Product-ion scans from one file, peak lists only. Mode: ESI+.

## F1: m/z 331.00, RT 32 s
ProductMz | intensity
:--- | :---
313.1023 | 100.0
273.1097 | 33.7
321.9573 | 30.8
314.1072 | 29.8
255.0733 | 29.5
209.0086 | 26.7
174.9453 | 25.4
231.0543 | 25.4
287.0965 | 19.4
218.0022 | 19.3
285.0744 | 18.8
303.1274 | 14.8
232.0309 | 14.7
216.9923 | 13.3
213.0079 | 10.6
275.0046 | 10.4
147.0467 | 10.2
196.9956 | 10.1
129.0288 | 10.0
256.0743 | 9.0
215.0126 | 8.6
295.1205 | 8.3
271.0572 | 7.8
226.0362 | 7.2
156.0082 | 7.1
246.0584 | 7.0
269.1097 | 6.1
214.0062 | 6.0

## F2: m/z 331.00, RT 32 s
ProductMz | intensity
:--- | :---
313.1050 | 100.0
273.1082 | 33.0
314.1059 | 30.2
321.9599 | 29.9
255.0740 | 29.3
209.0113 | 28.1
174.9456 | 26.3
231.0515 | 24.9
217.9970 | 19.8
285.0768 | 18.7
287.0960 | 18.6
303.1320 | 15.2
232.0320 | 15.1
216.9884 | 12.7
275.0128 | 10.5
213.0090 | 10.5
147.0393 | 10.1
196.9950 | 10.0
129.0277 | 10.0
256.0802 | 9.5
215.0050 | 8.6
295.1166 | 7.9
271.0555 | 7.8
156.0072 | 7.2
226.0352 | 7.0
246.0589 | 6.9
269.1130 | 6.4
214.0150 | 6.0

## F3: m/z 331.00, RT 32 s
ProductMz | intensity
:--- | :---
313.1024 | 100.0
273.1047 | 32.8
314.1125 | 30.5
255.0698 | 29.0
321.9652 | 28.7
209.0095 | 27.6
174.9449 | 26.0
231.0482 | 24.5
218.0000 | 20.2
285.0745 | 19.0
287.0969 | 18.2
303.1271 | 15.1
232.0294 | 15.1
216.9876 | 12.8
129.0238 | 10.5
275.0105 | 10.4
213.0097 | 10.0
196.9956 | 10.0
256.0817 | 9.5
147.0352 | 9.4
215.0077 | 8.7
295.0695 | 8.1
271.0515 | 7.8
156.0002 | 7.2
226.0347 | 7.1
246.0475 | 6.6
214.0124 | 6.3
234.0393 | 6.2

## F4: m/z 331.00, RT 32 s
ProductMz | intensity
:--- | :---
313.1090 | 100.0
273.1124 | 32.7
314.0911 | 28.6
321.9543 | 28.1
255.0710 | 28.1
209.0158 | 27.1
174.9497 | 25.8
231.0500 | 24.0
218.0043 | 19.9
287.1173 | 19.9
285.0749 | 18.7
232.0339 | 15.3
303.1381 | 15.0
216.9931 | 12.4
129.0255 | 10.4
196.9966 | 10.0
275.0142 | 9.9
213.0108 | 9.7
256.0771 | 9.3
147.0331 | 9.1
215.0211 | 8.9
271.0617 | 7.6
226.0498 | 7.4
295.1197 | 7.3
246.0727 | 7.1
155.9977 | 7.0
234.0510 | 6.5
157.0154 | 6.4

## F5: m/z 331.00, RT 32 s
ProductMz | intensity
:--- | :---
313.1085 | 100.0
273.1091 | 31.3
255.0760 | 28.9
209.0122 | 28.6
321.9535 | 28.5
314.0916 | 28.1
174.9495 | 25.7
231.0452 | 23.3
287.1078 | 20.1
218.0025 | 19.3
285.0769 | 18.5
232.0393 | 16.0
303.1358 | 14.7
216.9884 | 12.1
129.0276 | 10.5
275.0121 | 10.1
196.9940 | 9.6
215.0195 | 9.5
213.0138 | 9.4
256.0764 | 8.6
147.0308 | 8.6
271.0692 | 7.6
155.9871 | 7.5
226.0486 | 7.4
246.0684 | 7.0
295.1273 | 7.0
242.0681 | 6.7
234.0417 | 6.3

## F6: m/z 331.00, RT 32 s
ProductMz | intensity
:--- | :---
313.1056 | 100.0
273.1086 | 31.5
255.0813 | 29.4
209.0123 | 28.3
314.0880 | 28.3
321.9496 | 27.8
174.9488 | 25.8
231.0442 | 22.6
287.1042 | 19.8
217.9988 | 18.8
285.0724 | 18.3
232.0329 | 16.4
303.1300 | 14.7
216.9881 | 11.9
129.0269 | 10.4
275.0085 | 10.2
215.0247 | 10.0
196.9917 | 9.8
213.0185 | 9.3
256.0719 | 8.7
147.0278 | 8.3
226.0465 | 7.3
246.0664 | 7.1
271.0647 | 7.1
155.9843 | 7.0
295.1226 | 6.8
242.0627 | 6.7
214.0067 | 6.4

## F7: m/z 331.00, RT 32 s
ProductMz | intensity
:--- | :---
313.1046 | 100.0
273.1176 | 32.8
255.0829 | 28.5
209.0119 | 28.4
314.0855 | 28.2
321.9439 | 27.2
174.9520 | 25.8
231.0427 | 23.2
287.1033 | 19.3
285.0759 | 18.8
217.9985 | 18.7
232.0282 | 15.9
303.1261 | 14.4
216.9959 | 12.9
129.0293 | 10.8
275.0092 | 10.6
196.9944 | 9.8
215.0235 | 9.5
256.0818 | 9.1
213.0143 | 9.0
147.0290 | 8.0
226.0372 | 7.5
246.0565 | 7.4
271.0659 | 7.1
295.1286 | 6.9
242.0652 | 6.7
214.0119 | 6.6
155.9835 | 6.4

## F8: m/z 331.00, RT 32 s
ProductMz | intensity
:--- | :---
313.1078 | 100.0
273.1207 | 33.2
314.0865 | 28.7
255.0833 | 28.7
209.0122 | 27.8
321.9480 | 27.7
174.9536 | 25.7
231.0416 | 23.6
287.1045 | 19.5
285.0719 | 18.7
218.0043 | 18.5
232.0320 | 16.3
303.1303 | 13.6
217.0017 | 12.7
275.0169 | 11.4
129.0339 | 10.7
196.9966 | 10.0
213.0217 | 9.1
256.0793 | 9.0
147.0277 | 8.8
215.0228 | 8.8
226.0353 | 7.3
246.0507 | 7.2
295.1386 | 7.2
271.0695 | 6.9
214.0150 | 6.7
234.0622 | 6.4
242.0736 | 6.4

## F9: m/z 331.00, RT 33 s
ProductMz | intensity
:--- | :---
313.1080 | 100.0
273.1320 | 34.7
314.0927 | 30.3
255.0817 | 28.0
321.9449 | 27.6
209.0088 | 27.1
174.9564 | 25.1
231.0345 | 24.1
287.1032 | 19.7
285.0770 | 18.7
218.0074 | 18.0
232.0343 | 16.1
303.1333 | 13.1
216.9998 | 12.5
275.0246 | 11.4
129.0478 | 10.5
196.9988 | 10.0
215.0237 | 9.0
256.0800 | 9.0
213.0230 | 8.9
147.0257 | 8.3
295.1382 | 7.8
246.0504 | 7.6
226.0373 | 7.1
271.0629 | 6.7
214.0212 | 6.5
242.0676 | 6.2
155.9815 | 6.1

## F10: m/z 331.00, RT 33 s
ProductMz | intensity
:--- | :---
313.1124 | 100.0
273.1361 | 34.7
314.0940 | 30.6
255.0785 | 29.2
209.0122 | 28.0
321.9392 | 27.4
174.9527 | 24.9
231.0372 | 24.8
287.1013 | 20.6
285.0815 | 19.6
218.0111 | 17.8
232.0385 | 16.2
217.0101 | 13.9
303.1382 | 13.8
275.0298 | 12.3
129.0539 | 10.8
197.0027 | 9.9
215.0152 | 9.4
213.0270 | 9.0
147.0297 | 9.0
256.0743 | 9.0
295.1111 | 8.1
246.0661 | 8.0
226.0376 | 6.9
271.0673 | 6.6
155.9901 | 6.4
242.0659 | 6.4
214.0267 | 6.4

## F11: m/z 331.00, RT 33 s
ProductMz | intensity
:--- | :---
313.1111 | 100.0
273.1255 | 36.1
314.0919 | 30.0
255.0783 | 29.0
209.0083 | 27.6
321.9279 | 26.4
231.0379 | 25.3
174.9581 | 24.3
287.0999 | 19.9
285.0825 | 18.6
218.0089 | 17.0
232.0404 | 16.1
303.1353 | 13.6
217.0054 | 13.5
275.0289 | 12.1
129.0480 | 10.7
196.9992 | 9.9
256.0776 | 9.0
215.0106 | 9.0
213.0244 | 8.9
147.0268 | 8.5
246.0648 | 8.1
295.1472 | 7.7
155.9900 | 6.6
226.0362 | 6.6
242.0621 | 6.6
214.0308 | 6.5
271.0615 | 6.4

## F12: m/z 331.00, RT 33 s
ProductMz | intensity
:--- | :---
313.1136 | 100.0
273.1221 | 39.6
314.0949 | 31.5
255.0820 | 29.4
209.0106 | 27.1
321.9213 | 26.8
231.0411 | 26.1
174.9584 | 23.9
287.1008 | 19.1
285.0858 | 19.0
218.0092 | 16.9
232.0372 | 15.1
216.9955 | 13.8
303.1357 | 13.6
275.0376 | 12.8
129.0497 | 11.1
197.0010 | 10.6
215.0199 | 9.5
213.0212 | 9.2
256.0703 | 8.8
147.0285 | 8.6
295.1038 | 7.6
226.0399 | 7.5
246.0652 | 7.5
271.0842 | 7.0
156.0756 | 7.0
242.0639 | 6.4
214.0396 | 6.4

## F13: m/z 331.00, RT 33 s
ProductMz | intensity
:--- | :---
313.1150 | 100.0
273.1312 | 39.4
314.1208 | 31.9
255.0801 | 28.0
209.0088 | 26.0
231.0433 | 25.7
321.9212 | 25.1
174.9598 | 23.0
287.1012 | 18.2
285.0825 | 18.2
218.0123 | 16.4
232.0352 | 14.6
303.1309 | 12.8
216.9911 | 12.8
275.0380 | 12.2
129.0555 | 11.1
197.0061 | 10.3
213.0184 | 9.4
215.0167 | 9.0
256.0684 | 8.7
147.0334 | 8.4
226.0425 | 7.3
246.0666 | 6.9
295.1038 | 6.8
271.0802 | 6.5
214.0362 | 6.5
156.0809 | 6.5
242.0675 | 6.5

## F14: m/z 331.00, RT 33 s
ProductMz | intensity
:--- | :---
313.1140 | 100.0
273.1233 | 39.8
314.1180 | 32.6
255.0707 | 29.3
231.0438 | 25.4
209.0055 | 25.3
321.9180 | 24.0
174.9542 | 22.5
287.1013 | 18.9
285.0769 | 17.8
218.0026 | 17.5
232.0337 | 14.6
303.1261 | 13.0
275.0470 | 12.4
216.9886 | 11.9
129.0530 | 10.5
197.0006 | 10.2
213.0121 | 9.1
215.0185 | 8.4
256.0551 | 8.4
147.0303 | 8.3
246.0645 | 6.9
295.1201 | 6.9
271.0929 | 6.8
226.0431 | 6.8
156.0728 | 6.3
214.0355 | 6.2
242.0675 | 5.9

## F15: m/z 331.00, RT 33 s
ProductMz | intensity
:--- | :---
313.1108 | 100.0
273.1241 | 39.4
314.1152 | 31.1
255.0725 | 30.8
209.0053 | 25.9
231.0470 | 25.9
321.9148 | 24.1
174.9510 | 23.0
287.1001 | 19.0
285.0725 | 18.2
218.0013 | 16.9
232.0307 | 14.6
303.1235 | 12.0
216.9857 | 11.7
275.0457 | 11.2
196.9976 | 10.1
129.0529 | 10.0
213.0041 | 9.2
147.0254 | 8.8
256.0575 | 8.4
215.0156 | 7.8
271.0880 | 7.5
226.0387 | 6.6
246.0627 | 6.5
295.1042 | 6.4
214.0204 | 6.3
157.0598 | 6.2
234.0509 | 6.0

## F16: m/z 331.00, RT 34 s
ProductMz | intensity
:--- | :---
313.1072 | 100.0
273.1162 | 40.1
314.1082 | 31.8
255.0725 | 31.7
209.0057 | 27.1
231.0436 | 26.0
321.9218 | 24.8
174.9517 | 23.9
287.0990 | 19.9
285.0731 | 17.8
218.0066 | 16.9
232.0244 | 15.0
303.1133 | 13.5
216.9803 | 12.0
275.0418 | 11.5
196.9956 | 10.6
129.0426 | 10.4
213.0053 | 10.0
147.0209 | 9.1
215.0060 | 8.6
256.0581 | 8.3
271.0846 | 7.2
295.0993 | 6.9
226.0363 | 6.9
156.0707 | 6.3
214.0214 | 6.3
157.0642 | 6.2
296.0982 | 6.2

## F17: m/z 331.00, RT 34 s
ProductMz | intensity
:--- | :---
313.1046 | 100.0
273.1129 | 41.6
255.0682 | 30.5
314.1070 | 30.4
209.0031 | 27.3
231.0470 | 25.7
321.9172 | 24.7
174.9555 | 23.8
287.0929 | 20.0
285.0661 | 17.8
218.0040 | 16.4
232.0241 | 14.9
303.1173 | 13.4
216.9874 | 13.0
275.0227 | 11.3
213.0132 | 11.1
196.9937 | 10.3
129.0416 | 10.2
147.0265 | 9.1
215.0012 | 8.5
256.0572 | 8.1
271.0804 | 7.3
226.0339 | 6.6
295.0981 | 6.6
296.1855 | 6.4
157.0558 | 6.2
156.0807 | 6.2
242.0569 | 6.2

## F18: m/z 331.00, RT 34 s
ProductMz | intensity
:--- | :---
313.1039 | 100.0
273.1077 | 42.8
314.1109 | 31.4
255.0647 | 31.2
209.0060 | 29.9
231.0452 | 27.4
321.9126 | 25.4
174.9520 | 23.4
287.1076 | 20.6
285.0621 | 17.3
218.0027 | 17.1
232.0267 | 15.6
303.1204 | 13.7
216.9904 | 13.2
275.0182 | 11.7
196.9900 | 10.9
213.0109 | 10.8
129.0425 | 10.5
147.0238 | 9.2
256.0553 | 8.3
214.9959 | 8.2
271.0780 | 7.0
226.0294 | 6.9
246.0848 | 6.8
295.0901 | 6.6
296.1189 | 6.6
156.0749 | 6.1
242.0600 | 6.0

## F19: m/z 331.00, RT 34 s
ProductMz | intensity
:--- | :---
313.1043 | 100.0
273.1093 | 41.5
314.1089 | 31.8
255.0625 | 30.7
209.0059 | 28.5
321.9288 | 28.3
231.0418 | 27.5
174.9544 | 23.0
287.1033 | 20.5
285.0674 | 17.2
218.0000 | 16.8
232.0249 | 15.6
303.1311 | 13.6
216.9899 | 13.0
275.0187 | 11.9
197.0001 | 11.7
213.0113 | 11.6
129.0378 | 11.3
147.0197 | 8.9
256.0553 | 8.7
214.9992 | 8.2
271.0750 | 7.2
295.0923 | 6.8
226.0331 | 6.8
246.0874 | 6.6
156.0648 | 6.2
214.0165 | 6.2
242.0636 | 6.1

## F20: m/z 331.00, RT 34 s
ProductMz | intensity
:--- | :---
313.1042 | 100.0
273.1082 | 41.0
314.1056 | 31.8
255.0640 | 30.1
321.9099 | 28.9
209.0044 | 28.7
231.0506 | 26.9
174.9596 | 23.1
287.1060 | 20.9
285.0684 | 17.1
217.9987 | 16.5
232.0278 | 15.3
303.1308 | 13.4
216.9887 | 12.5
275.0084 | 12.3
129.0397 | 11.7
196.9992 | 11.4
213.0078 | 11.1
215.0133 | 8.9
147.0153 | 8.6
256.0573 | 8.3
295.0964 | 7.2
226.0401 | 7.1
271.0725 | 7.0
242.0617 | 6.5
246.0743 | 6.5
214.0027 | 6.4
156.0472 | 6.3

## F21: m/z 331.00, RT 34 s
ProductMz | intensity
:--- | :---
313.1098 | 100.0
273.1106 | 42.2
314.1082 | 31.5
255.0689 | 31.0
209.0092 | 29.2
321.9131 | 28.3
231.0455 | 26.0
174.9559 | 23.7
287.1113 | 21.0
285.0710 | 18.0
217.9979 | 15.9
232.0235 | 15.9
303.1324 | 13.2
216.9907 | 12.7
275.0054 | 12.3
129.0343 | 11.6
213.0060 | 11.3
196.9970 | 10.7
147.0170 | 8.9
215.0178 | 8.8
256.0572 | 7.9
226.0464 | 7.3
295.0862 | 7.3
271.0721 | 6.5
246.0680 | 6.5
242.0595 | 6.4
156.0554 | 6.1
214.0023 | 6.0

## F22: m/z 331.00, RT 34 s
ProductMz | intensity
:--- | :---
313.1091 | 100.0
273.1055 | 41.0
314.1050 | 30.9
255.0685 | 30.9
209.0090 | 29.1
321.8908 | 27.7
231.0446 | 25.0
174.9577 | 23.4
287.1049 | 20.5
285.0695 | 17.8
217.9967 | 16.2
232.0213 | 15.6
303.1270 | 13.2
216.9903 | 12.3
275.0129 | 12.3
213.0062 | 11.8
129.0287 | 11.5
196.9940 | 10.5
215.0235 | 8.7
147.0160 | 8.5
256.0512 | 8.3
226.0436 | 7.0
295.0817 | 7.0
271.0640 | 6.8
242.0598 | 6.3
246.0655 | 6.3
214.0058 | 6.0
156.0538 | 5.9

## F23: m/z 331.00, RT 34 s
ProductMz | intensity
:--- | :---
313.1051 | 100.0
273.1014 | 43.0
255.0668 | 32.3
209.0025 | 30.9
314.0989 | 30.9
321.8964 | 29.4
231.0419 | 24.8
174.9503 | 24.2
287.0978 | 21.3
285.0675 | 18.4
217.9918 | 16.0
232.0192 | 15.2
303.1250 | 13.1
275.0125 | 12.4
129.0218 | 12.3
216.9927 | 12.2
213.0082 | 11.6
196.9926 | 10.5
215.0126 | 8.6
256.0451 | 8.2
147.0161 | 8.2
295.0627 | 7.5
226.0421 | 6.7
156.0520 | 6.4
271.0615 | 6.3
213.9973 | 6.1
242.0639 | 6.1
246.0649 | 5.9

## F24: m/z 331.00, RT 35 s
ProductMz | intensity
:--- | :---
313.1024 | 100.0
273.0994 | 43.6
255.0688 | 32.6
321.9112 | 30.4
314.0982 | 30.2
209.0009 | 30.2
174.9547 | 25.1
231.0432 | 24.7
287.1037 | 22.7
285.0719 | 18.1
217.9945 | 16.2
232.0198 | 15.9
303.1239 | 12.9
216.9952 | 12.8
213.0771 | 12.6
275.0050 | 12.2
129.0205 | 12.0
197.0776 | 11.0
215.0090 | 8.6
256.0489 | 8.4
147.0159 | 7.8
295.0695 | 7.2
226.0482 | 6.7
214.0020 | 6.7
246.0565 | 6.5
271.0655 | 6.3
155.9805 | 6.3
242.0639 | 5.8

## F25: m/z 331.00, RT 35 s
ProductMz | intensity
:--- | :---
313.1047 | 100.0
273.1009 | 41.3
255.0681 | 32.1
321.9140 | 30.3
314.1046 | 29.4
209.0047 | 29.0
174.9594 | 24.3
231.0445 | 23.0
287.1007 | 21.7
285.0711 | 17.2
232.0161 | 15.7
217.9935 | 14.9
303.1216 | 12.7
275.0078 | 12.2
216.9939 | 11.8
213.0774 | 11.7
197.0834 | 11.2
129.0235 | 11.1
256.0470 | 8.3
215.0083 | 8.0
147.0154 | 7.5
295.0652 | 7.0
214.0077 | 6.7
226.0439 | 6.3
246.0567 | 6.3
156.0543 | 6.3
271.0643 | 6.1
157.0568 | 5.5

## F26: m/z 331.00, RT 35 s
ProductMz | intensity
:--- | :---
313.1040 | 100.0
273.1145 | 42.4
208.9974 | 31.2
255.0666 | 30.8
314.1019 | 29.2
321.9193 | 29.0
174.9563 | 23.4
231.0488 | 23.0
287.1023 | 21.4
285.0650 | 16.7
232.0162 | 15.6
217.9898 | 14.4
303.1284 | 12.7
275.0061 | 11.9
216.9895 | 11.6
197.0833 | 11.4
213.0783 | 11.3
129.0240 | 10.8
256.0486 | 7.8
215.0079 | 7.6
214.0072 | 7.3
147.0163 | 7.3
295.0461 | 7.0
156.0580 | 6.5
246.0572 | 6.2
271.0640 | 6.2
226.0430 | 5.9
296.0945 | 5.4

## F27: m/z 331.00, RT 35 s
ProductMz | intensity
:--- | :---
313.1026 | 100.0
273.1105 | 44.1
209.0147 | 31.2
255.0676 | 29.6
314.0983 | 29.5
321.9201 | 27.8
174.9553 | 23.0
231.0470 | 22.6
287.1034 | 19.5
285.0663 | 16.8
232.0238 | 16.5
217.9919 | 14.2
303.1399 | 12.5
216.9948 | 11.9
275.0120 | 11.5
197.0046 | 11.3
213.0724 | 11.1
129.0258 | 10.5
215.0053 | 8.1
256.0478 | 7.5
214.0015 | 7.1
147.0142 | 7.0
271.0609 | 6.7
246.0674 | 6.6
156.0638 | 6.4
295.0458 | 6.4
226.0538 | 5.9
296.1032 | 5.2

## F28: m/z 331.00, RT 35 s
ProductMz | intensity
:--- | :---
313.0992 | 100.0
273.1112 | 44.2
209.0137 | 30.5
314.1028 | 30.1
255.0689 | 29.5
321.9153 | 28.4
174.9540 | 23.5
231.0454 | 22.4
287.1013 | 18.9
232.0956 | 16.8
285.0659 | 16.1
217.9882 | 14.1
303.1300 | 12.4
216.9997 | 11.6
129.0205 | 11.4
275.0084 | 11.4
213.0735 | 11.2
197.0045 | 11.1
215.0221 | 8.8
256.0338 | 7.9
147.0194 | 7.2
213.9943 | 7.0
246.0769 | 7.0
295.0695 | 6.8
271.0618 | 6.4
156.0645 | 6.2
226.0518 | 5.7
296.1016 | 5.5

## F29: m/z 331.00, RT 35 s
ProductMz | intensity
:--- | :---
313.1026 | 100.0
273.1083 | 46.0
209.0142 | 30.3
255.0705 | 30.2
314.1057 | 30.1
321.9237 | 27.7
174.9537 | 24.6
231.0455 | 22.4
287.0988 | 18.9
232.0988 | 16.4
285.0676 | 15.6
217.9869 | 14.6
303.1240 | 12.6
197.0151 | 11.7
216.9918 | 11.6
275.0136 | 11.6
129.0228 | 11.3
213.0735 | 10.6
215.0249 | 9.6
256.0372 | 7.8
147.0184 | 7.1
246.1429 | 7.0
271.0732 | 6.6
213.9970 | 6.6
226.0515 | 6.5
156.0551 | 6.4
295.0890 | 6.1
269.1770 | 5.5

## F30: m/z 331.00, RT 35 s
ProductMz | intensity
:--- | :---
313.1022 | 100.0
273.1035 | 46.8
209.0067 | 30.7
314.1084 | 30.6
255.0688 | 30.4
321.9539 | 30.2
174.9515 | 24.5
231.0365 | 22.8
287.0957 | 19.0
232.0960 | 15.8
285.0671 | 15.0
217.9894 | 14.9
303.1198 | 13.2
275.0081 | 11.6
197.0131 | 11.3
216.9901 | 11.0
213.0696 | 10.9
129.0213 | 10.8
215.0183 | 9.3
256.0384 | 7.9
246.0598 | 7.2
271.0893 | 6.8
147.0188 | 6.8
156.0618 | 6.6
213.9950 | 6.1
226.0524 | 6.1
295.0856 | 5.9
130.0001 | 5.7

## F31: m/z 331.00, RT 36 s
ProductMz | intensity
:--- | :---
313.1018 | 100.0
273.1050 | 45.1
255.0671 | 29.8
314.1060 | 29.6
209.0191 | 29.4
321.9293 | 29.2
174.9537 | 24.1
231.0379 | 22.3
287.0945 | 19.0
285.0742 | 15.6
217.9895 | 15.1
232.0955 | 15.0
303.1256 | 13.0
275.0071 | 11.6
216.9843 | 11.4
197.0105 | 11.3
129.0231 | 10.9
213.0145 | 10.3
215.0231 | 9.5
256.0446 | 7.7
246.0623 | 7.4
156.0542 | 6.9
147.0224 | 6.8
271.0858 | 6.8
226.0485 | 6.3
295.0764 | 6.0
213.9899 | 5.9
245.0270 | 5.7

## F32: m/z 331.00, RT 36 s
ProductMz | intensity
:--- | :---
313.1023 | 100.0
273.1065 | 44.3
255.0632 | 30.5
321.9199 | 30.0
209.0205 | 29.2
314.1049 | 28.9
174.9496 | 23.7
231.0309 | 22.0
287.0923 | 19.4
285.0785 | 16.1
232.0246 | 15.2
217.9851 | 14.7
303.1233 | 12.6
275.0050 | 11.4
216.9724 | 11.3
197.0058 | 10.9
213.0010 | 10.6
129.0242 | 10.6
215.0216 | 9.1
246.0566 | 7.8
256.0445 | 7.4
147.0389 | 7.4
226.0480 | 7.0
271.0883 | 6.6
156.0516 | 6.6
245.0191 | 6.0
295.0699 | 5.8
157.0874 | 5.8

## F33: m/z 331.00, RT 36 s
ProductMz | intensity
:--- | :---
313.1003 | 100.0
273.1033 | 44.5
255.0592 | 31.3
321.9337 | 30.4
209.0106 | 29.8
314.1020 | 28.4
174.9468 | 24.1
231.0315 | 21.4
287.0877 | 19.6
285.0761 | 16.6
217.9849 | 15.1
232.0228 | 14.5
303.1260 | 12.6
216.9716 | 12.5
275.0017 | 11.7
213.0036 | 10.5
129.0194 | 10.5
197.0010 | 10.4
215.0128 | 8.9
246.0433 | 8.2
147.0386 | 7.4
256.0435 | 7.2
271.0810 | 6.9
226.0441 | 6.7
156.0598 | 6.7
245.0065 | 6.5
296.1054 | 5.9
295.0793 | 5.8

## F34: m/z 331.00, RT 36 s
ProductMz | intensity
:--- | :---
313.1005 | 100.0
273.1067 | 44.6
255.0595 | 32.1
321.9665 | 31.9
209.0178 | 29.6
314.1082 | 28.2
174.9458 | 23.7
231.0345 | 21.8
287.0934 | 20.5
285.0843 | 16.7
217.9872 | 15.2
232.0251 | 15.0
303.1281 | 13.5
216.9751 | 12.9
275.0071 | 11.7
129.0214 | 11.2
213.0038 | 11.0
197.0008 | 10.2
246.0597 | 8.7
215.0122 | 8.4
147.0345 | 7.9
256.0575 | 7.8
226.0507 | 7.6
245.0085 | 6.7
156.0590 | 6.7
271.0787 | 6.7
234.0897 | 6.0
214.0892 | 5.7

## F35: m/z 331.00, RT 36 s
ProductMz | intensity
:--- | :---
313.1054 | 100.0
273.1066 | 43.5
321.9563 | 31.1
255.0611 | 30.8
209.0177 | 29.2
314.1104 | 26.9
174.9441 | 24.0
231.0334 | 20.8
287.1066 | 20.1
285.0791 | 17.5
217.9871 | 16.0
232.0245 | 14.5
303.1323 | 13.8
216.9736 | 12.1
274.9999 | 11.6
129.0188 | 10.6
197.0009 | 10.3
213.0041 | 10.2
322.7130 | 9.9
215.0043 | 8.2
246.0585 | 8.2
256.0525 | 7.9
147.0339 | 7.7
226.0500 | 7.6
156.0596 | 6.9
271.0885 | 6.8
245.0044 | 6.4
157.0290 | 6.1

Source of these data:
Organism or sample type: Xenorhabdus nematophila
Mass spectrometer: LTQ Velos
Method: LTQ Velos LC-MS/MS
Title: desferrioxamine Xenorhabdus
